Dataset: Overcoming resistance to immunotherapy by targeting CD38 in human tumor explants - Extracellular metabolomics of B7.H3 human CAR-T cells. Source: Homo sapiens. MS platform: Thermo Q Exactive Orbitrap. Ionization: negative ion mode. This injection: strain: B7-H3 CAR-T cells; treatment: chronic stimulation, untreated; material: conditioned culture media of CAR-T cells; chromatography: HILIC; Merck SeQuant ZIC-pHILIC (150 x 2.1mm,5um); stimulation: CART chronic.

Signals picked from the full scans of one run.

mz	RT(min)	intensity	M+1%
343.102	10.78	1.1e6	-
132.030	10.78	8.6e5	-
131.046	10.78	7.6e5	-
652.757	10.78	7.3e5	-
300.909	10.78	6.7e5	-
538.818	10.78	4.3e5	-
432.856	10.78	3.7e5	-
352.890	10.78	3.2e5	-
166.051	10.78	2.6e5	-
259.022	10.80	2.2e6	7
314.880	10.80	1.2e6	-
311.037	10.80	1.1e6	-
394.846	10.80	1.0e6	-
356.999	10.80	8.5e5	-
330.879	10.80	6.3e5	-
458.852	10.80	6.0e5	-
608.836	10.80	5.8e5	-
296.869	10.80	5.2e5	-
252.924	10.80	5.0e5	-
298.857	10.80	3.7e5	-
142.014	10.80	3.5e5	-
115.076	10.80	3.0e5	-
205.035	10.80	2.6e5	-
96.995	10.82	8.0e5	-
234.913	10.82	6.2e5	-
232.902	10.82	4.7e5	-
136.962	10.82	4.7e5	-
160.061	10.82	4.5e5	-
371.025	10.82	3.5e5	-
131.035	10.84	1.6e6	-
135.945	10.86	1.2e6	-
333.059	10.86	8.5e5	-
162.049	10.86	8.5e5	-
137.940	10.86	5.2e5	-
358.886	10.86	2.8e5	-
225.061	10.86	2.8e5	-
363.001	10.88	2.0e6	-
376.020	10.88	1.7e6	-
274.980	10.88	9.3e5	-
118.951	10.88	7.4e5	-
179.047	10.88	6.2e5	-
221.060	10.88	5.7e5	-
305.031	10.88	5.6e5	-
112.040	10.88	5.0e5	-
632.782	10.88	4.6e5	-
236.041	10.88	4.1e5	-
168.990	10.88	2.9e5	-
123.056	10.88	2.7e5	-
282.966	10.90	2.8e6	10
349.021	10.90	1.9e6	15
274.025	10.90	1.2e6	-
318.014	10.90	1.1e6	-
332.030	10.90	9.8e5	-
441.068	10.90	9.0e5	21
348.025	10.90	5.5e5	-
362.005	10.90	4.6e5	-
509.058	10.90	3.4e5	-
237.980	10.90	3.0e5	-
440.072	10.90	2.8e5	-
159.010	10.90	2.6e5	-
217.029	10.90	2.5e5	-
493.204	10.90	2.5e5	-
523.073	10.90	2.4e5	-
394.031	10.92	1.4e6	-
238.976	10.92	1.1e6	-
141.019	10.92	9.6e5	-
299.014	10.92	9.4e5	-
350.041	10.92	8.9e5	-
429.024	10.92	7.1e5	-
281.970	10.92	6.8e5	-
215.032	10.92	6.3e5	-
312.977	10.92	5.7e5	-
380.943	10.92	4.6e5	-
283.029	10.92	3.7e5	-
425.074	10.92	3.2e5	-
410.954	10.92	3.0e5	-
247.026	10.92	3.0e5	-
187.024	10.92	2.9e5	-
407.083	10.92	2.9e5	-
412.969	10.92	2.8e5	-
630.818	10.92	2.7e5	-
221.012	10.92	2.6e5	-
196.894	10.94	1.6e6	-
279.072	10.94	1.5e6	13
364.057	10.94	1.4e6	-
321.063	10.94	1.1e6	-
285.018	10.94	7.9e5	-
205.052	10.94	5.8e5	-
532.841	10.94	3.6e5	-
189.004	10.94	3.6e5	-
434.864	10.94	3.4e5	-
320.067	10.94	3.2e5	-
316.954	10.94	3.0e5	-
181.071	10.94	2.7e5	-
511.110	10.94	2.6e5	-
378.886	10.94	2.4e5	-
393.048	10.94	2.4e5	-
379.068	10.96	1.3e6	-
200.986	10.96	8.1e5	-
159.030	10.96	5.5e5	-
